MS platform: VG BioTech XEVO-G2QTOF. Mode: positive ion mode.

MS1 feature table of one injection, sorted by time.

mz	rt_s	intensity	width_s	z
147.044	150	4.4e2	1	-
169.977	151	4.4e2	4	-
251.140	151	6.3e2	1	-
158.003	151	7.3e2	3	-
182.985	152	3.8e2	3	-
202.952	152	4.6e2	2	-
207.048	152	6.0e2	1	-
954.350	152	4.3e2	2	-
186.956	153	5.8e2	2	-
207.047	153	5.3e2	1	-
195.063	153	6.0e2	2	-
153.055	153	8.5e2	2	-
110.018	153	4.3e2	2	-
141.959	154	5.3e2	2	-
342.217	154	1.0e3	2	-
139.039	154	7.3e2	1	-
195.066	154	5.3e2	3	-
177.056	154	6.0e2	1	-
281.100	154	5.4e2	1	-
314.183	155	4.4e2	0	-
202.948	155	3.8e2	3	-
177.059	155	3.8e2	1	-
135.102	155	1.0e3	3	-
168.066	155	4.8e2	3	-
171.994	156	4.6e2	5	-
111.020	156	5.8e2	1	-
984.357	156	4.4e2	1	-
146.117	156	4.9e2	3	-
984.348	156	4.3e2	2	-
169.977	158	4.3e2	5	-
182.986	158	4.1e2	1	-
474.106	158	4.1e2	2	-
474.119	159	4.3e2	1	-
206.042	159	5.0e2	1	-
707.198	159	6.9e2	1	-
193.071	159	3.8e2	4	-
724.200	159	6.7e2	1	-
804.154	159	5.3e2	1	-
726.222	159	4.3e2	1	1
1089.740	159	4.1e2	0	-
518.128	159	4.8e2	1	-
723.176	159	4.8e2	1	-
708.191	159	7.9e2	1	-
137.060	160	9.6e2	2	-
726.215	160	4.4e2	1	-
243.145	160	4.8e2	1	-
518.145	160	8.2e2	2	-
735.660	160	6.9e2	3	1
726.232	160	5.2e2	1	-
1417.364	160	4.3e2	2	-
1417.392	160	5.8e2	1	-
735.650	160	5.9e2	2	2
747.152	160	5.5e2	3	-
708.184	160	9.1e2	1	-
803.113	160	7.1e2	1	-
724.212	160	4.8e2	2	-
734.646	160	3.9e2	2	-
518.136	160	9.9e2	2	1
723.183	161	5.3e2	3	-
183.066	161	5.1e2	2	-
323.055	161	5.3e2	2	-
724.200	161	5.2e2	1	-
706.186	161	5.7e2	1	-
164.044	161	5.4e2	4	-
706.153	161	4.4e2	1	-
804.136	161	6.3e2	4	-
747.140	161	4.9e2	2	-
745.140	161	4.2e2	2	-
736.168	161	4.2e2	1	-
499.125	161	1.1e3	1	-
706.170	161	9.7e2	3	-
224.128	161	4.1e2	2	-
803.124	162	6.9e2	1	-
706.161	162	6.8e2	1	-
235.142	162	4.9e2	1	-
165.055	162	7.8e2	2	-
141.959	162	4.7e2	4	-
449.200	162	5.0e2	1	-
449.189	163	4.5e2	1	-
235.144	163	4.1e2	1	-
499.120	163	3.8e2	1	-
147.044	163	7.9e2	3	-
516.124	163	4.2e2	1	-
707.167	163	7.2e2	1	1
169.051	164	5.3e2	3	-
186.957	164	5.1e2	7	-
762.115	164	7.1e2	1	-
803.121	164	5.5e2	1	-
128.951	164	5.0e2	9	-
141.960	164	3.9e2	3	-
803.153	164	4.6e2	2	-
198.152	165	4.0e2	1	-
660.156	165	3.8e2	2	-
711.195	165	5.7e2	2	-
273.062	165	7.2e2	3	-
499.136	165	4.1e2	2	-
273.059	165	7.3e2	1	-
762.101	165	6.5e2	1	-
808.104	165	6.3e2	1	-
402.578	165	6.1e2	1	-
692.190	165	8.2e2	3	-
803.137	165	7.5e2	1	1
705.157	165	6.1e2	2	-
808.118	165	9.1e2	2	-
747.159	166	7.3e2	4	-
402.571	166	6.9e2	2	-
499.125	166	3.8e2	1	-
658.153	166	5.2e2	3	-
382.065	166	3.9e2	1	-
711.206	166	7.3e2	1	-
402.578	166	6.3e2	1	-
803.127	166	4.9e2	1	-
762.107	166	5.3e2	2	-
747.147	166	5.2e2	2	-
141.961	166	4.5e2	2	-
660.170	167	1.1e3	4	-
182.986	167	4.7e2	7	-
711.194	167	4.0e2	1	-
705.161	167	5.0e2	2	-
727.223	167	6.0e2	1	-
164.043	167	4.8e2	2	-
661.171	167	5.1e2	3	-
181.049	167	5.0e2	3	-
273.062	167	6.7e2	2	-
759.294	167	4.3e2	2	-
146.061	167	1.0e3	3	-
158.003	167	5.4e2	5	-
273.066	168	5.3e2	1	-
659.165	168	4.0e2	2	-
721.247	168	7.1e2	1	1
911.275	168	5.9e2	2	-
345.136	168	5.2e2	2	-
159.092	168	5.9e2	2	-
190.076	168	5.2e2	1	-
911.264	168	4.7e2	3	-
413.140	169	4.3e2	3	-
721.261	169	3.9e2	2	-
295.059	169	5.8e2	1	1
181.086	169	7.6e2	3	-
565.247	169	5.6e2	1	-
158.009	169	3.9e2	1	-
658.156	169	4.6e2	1	-
692.165	169	4.0e2	1	-
111.021	169	4.6e2	4	-
175.060	169	4.1e2	1	-
515.124	170	1.0e3	2	-
913.305	170	8.6e2	1	-
265.158	170	5.0e2	1	-
660.166	170	7.3e2	2	-
186.958	170	4.6e2	1	-
181.089	170	6.6e2	2	1
344.113	170	4.3e2	2	-
727.223	170	3.8e2	0	-
345.132	170	6.4e2	1	1
341.089	170	5.1e2	1	-
712.201	170	3.9e2	1	-
327.125	170	3.8e2	1	-
516.136	170	4.1e2	1	-
273.062	170	5.9e2	1	-
803.142	171	3.9e2	3	1
723.183	171	5.4e2	2	-
735.147	171	5.1e2	3	-
723.173	171	4.6e2	1	-
693.208	171	4.0e2	1	-
487.141	171	3.9e2	1	-
660.159	171	6.2e2	0	1
344.117	171	5.8e2	2	-
382.058	171	5.1e2	2	-
499.141	171	4.3e2	1	-
747.145	171	6.1e2	2	-
341.077	171	5.1e2	1	-
726.208	171	4.2e2	1	-
1415.355	171	4.9e2	1	-
448.113	171	4.1e2	1	-
499.124	171	6.8e2	1	-
337.090	171	6.7e2	3	-
735.649	171	4.8e2	1	-
762.096	171	3.9e2	1	-
660.177	171	6.8e2	1	-
724.203	171	5.4e2	1	-
1416.375	171	4.6e2	2	-
803.127	171	3.8e2	1	-
706.170	172	8.2e2	1	-
747.167	172	6.4e2	1	-
661.174	172	4.8e2	1	-
186.958	172	3.9e2	1	-
177.056	172	3.8e2	1	-
726.223	172	8.2e2	5	-
341.064	172	6.5e2	1	-
469.123	172	4.7e2	1	-
735.638	172	3.9e2	2	-
179.036	172	8.7e2	1	-
735.156	172	5.2e2	3	-
137.059	172	4.4e2	1	-
735.662	172	7.9e2	2	2
1415.374	172	7.8e2	2	-
469.112	172	4.7e2	1	1
1413.355	172	4.1e2	1	-
1089.245	172	3.9e2	1	-
1415.339	172	6.7e2	1	1
531.116	172	3.8e2	2	-
499.131	172	6.8e2	1	-
402.577	172	4.7e2	3	-
660.168	172	7.9e2	1	-
499.121	172	5.8e2	1	-
182.984	172	3.9e2	5	-
658.155	173	4.6e2	3	-
516.135	173	4.7e2	1	-
1416.363	173	4.5e2	2	-
1090.257	173	3.9e2	2	-
487.136	173	8.7e2	1	1
693.193	173	8.5e2	2	1
1418.420	173	5.5e2	1	1
158.002	173	3.8e2	2	-
248.128	173	4.9e2	1	-
163.076	173	8.1e2	3	-
660.187	173	5.4e2	1	-
224.132	173	4.9e2	2	-
723.193	173	4.2e2	1	-
660.174	173	8.4e2	1	1
706.170	173	7.5e2	2	-
296.067	173	4.0e2	1	-
469.117	173	3.8e2	1	-
747.163	173	6.6e2	1	-
499.124	173	5.4e2	1	-
803.138	173	4.1e2	1	-
1417.387	174	1.1e3	1	-
518.139	174	4.3e2	2	-
224.128	174	5.6e2	2	-
726.214	174	5.3e2	1	-
531.116	174	4.1e2	2	-
660.160	174	4.2e2	1	-
516.120	174	8.6e2	2	-
158.005	174	5.0e2	3	-
594.258	175	7.0e2	2	-
1415.385	175	4.1e2	1	-
188.075	175	3.9e2	1	-
499.123	175	4.5e2	1	-
515.104	175	1.1e3	1	-
774.223	175	4.1e2	1	1
517.145	176	8.7e2	1	-
693.208	176	4.4e2	1	-
692.174	176	8.1e2	0	1
516.131	176	5.7e2	2	-
517.127	176	8.2e2	1	-
711.202	176	6.2e2	2	-
266.157	176	4.1e2	1	-
128.952	176	4.5e2	3	-
692.191	177	6.4e2	2	-
517.138	177	7.4e2	2	-
158.003	178	6.7e2	4	-
242.136	178	6.6e2	1	-
354.093	178	5.1e2	1	-
595.169	178	6.2e2	1	-
327.112	178	4.5e2	1	-
723.182	178	4.3e2	2	-
169.978	178	4.6e2	1	-
309.100	178	3.9e2	2	-
135.045	178	5.3e2	1	-
139.041	178	4.9e2	2	-
660.179	178	4.3e2	2	-
157.050	178	4.0e2	1	-
449.050	178	4.0e2	1	-
181.050	178	1.0e3	2	-
186.957	178	4.8e2	6	-
110.021	178	7.5e2	3	-
710.223	178	5.2e2	1	-
692.179	178	4.0e2	1	-
153.054	179	3.8e2	1	-
515.122	179	1.0e3	3	-
705.175	179	6.8e2	1	-
128.952	179	4.9e2	1	-
465.113	179	4.3e2	1	-
387.160	179	6.2e2	1	-
614.181	179	4.0e2	1	-
595.181	179	8.9e2	1	-
295.062	179	4.8e2	2	-
577.162	179	5.0e2	2	-
327.109	179	4.1e2	1	-
341.135	179	5.1e2	2	-
139.038	179	3.8e2	3	-
130.967	179	8.2e2	3	-
387.152	179	4.6e2	1	-
354.091	179	4.4e2	2	-
182.986	179	4.2e2	3	-
577.152	180	5.5e2	1	-
353.078	180	4.5e2	1	-
265.152	180	4.0e2	1	-
707.175	180	1.1e3	2	-
169.977	180	4.6e2	1	-
596.163	180	4.0e2	1	-
158.001	180	3.9e2	1	-
614.186	180	3.9e2	1	-
691.178	180	8.0e2	2	-
707.198	180	6.2e2	1	-
130.971	180	3.9e2	1	-
365.131	181	4.4e2	1	-
130.964	181	5.9e2	1	-
447.115	181	4.0e2	1	-
265.150	181	3.8e2	2	-
613.193	181	4.2e2	1	-
130.159	181	6.9e2	3	-
710.190	181	5.3e2	1	-
111.021	181	5.2e2	1	-
365.141	181	7.0e2	1	-
265.155	181	5.2e2	2	-
261.132	181	4.6e2	1	-
347.138	181	3.9e2	1	-
197.083	182	4.5e2	3	-
517.135	182	5.1e2	1	-
169.980	182	4.4e2	1	-
141.960	182	5.0e2	1	-
149.075	182	1.0e3	3	-
498.015	182	5.5e2	1	-
639.327	182	5.0e2	1	-
454.025	183	4.8e2	1	-
354.093	183	1.1e3	2	-
762.111	183	1.0e3	1	-
261.128	183	4.3e2	1	-
165.050	183	9.3e2	1	-
736.151	183	1.0e3	1	-
728.167	183	5.7e2	1	-
144.081	183	4.2e2	2	-
551.129	183	5.2e2	2	-
395.053	183	4.7e2	1	-
454.018	183	3.9e2	1	1
543.136	183	7.2e2	1	2
1118.203	183	5.5e2	1	-
731.185	183	3.9e2	2	-
763.106	183	1.0e3	1	-
561.114	183	9.8e2	1	-
747.157	183	5.0e2	1	-
399.165	184	4.3e2	1	-
728.659	184	3.9e2	1	-
561.604	184	3.8e2	1	-
728.171	184	7.8e2	1	1
913.715	184	6.2e2	1	-
270.012	184	4.0e2	1	-
561.098	184	4.3e2	2	-
913.701	184	1.0e3	3	1
558.103	184	9.8e2	1	-
737.161	184	9.1e2	1	-
763.134	184	6.8e2	1	-
1061.278	184	5.2e2	0	-
708.171	184	4.0e2	1	-
601.090	184	6.5e2	1	1
338.099	184	6.2e2	2	-
1090.241	184	4.8e2	1	2
1116.226	184	7.3e2	1	-
561.122	184	5.5e2	1	-
354.082	184	4.3e2	0	-
395.053	184	6.1e2	1	-
737.179	184	5.2e2	1	-
499.124	184	8.2e2	2	1
182.054	184	3.8e2	3	-
1090.260	185	4.8e2	2	2
914.202	185	4.7e2	3	-
601.081	185	5.5e2	1	-
516.123	185	5.3e2	2	-
191.145	185	4.9e2	2	-
135.044	185	9.6e2	2	-
1063.284	185	4.3e2	1	-
516.130	185	4.6e2	1	-
358.122	185	4.2e2	1	-
735.146	185	7.1e2	2	-
354.089	185	8.8e2	1	-
708.196	185	8.9e2	1	-
737.138	185	5.7e2	1	-
377.083	185	4.5e2	2	1
517.135	185	4.4e2	1	-
1413.365	185	4.1e2	2	1
543.625	185	3.8e2	1	-
561.110	186	9.2e2	2	2
1115.201	186	7.3e2	2	-
709.210	186	5.3e2	2	-
461.238	186	4.4e2	1	-
762.129	186	5.0e2	1	-
1061.278	186	4.8e2	1	-
395.055	186	6.2e2	1	-
914.217	186	6.1e2	1	-
270.006	186	5.5e2	2	-
358.109	186	4.5e2	1	-
1118.212	186	7.8e2	3	-
578.260	186	6.5e2	1	-
914.206	186	5.5e2	1	2
913.180	186	4.6e2	1	2
354.091	186	8.8e2	1	-
543.129	186	8.0e2	1	-
135.046	186	5.9e2	2	-
728.683	186	4.2e2	0	-
551.126	186	5.7e2	1	2
179.034	186	1.0e3	6	-
401.164	186	9.3e2	5	-
913.719	186	8.2e2	2	-
737.164	186	7.6e2	1	-
762.109	186	8.6e2	3	-
139.041	186	5.7e2	0	-
1114.207	186	3.9e2	1	-
763.133	187	1.1e3	1	-
736.171	187	9.7e2	1	-
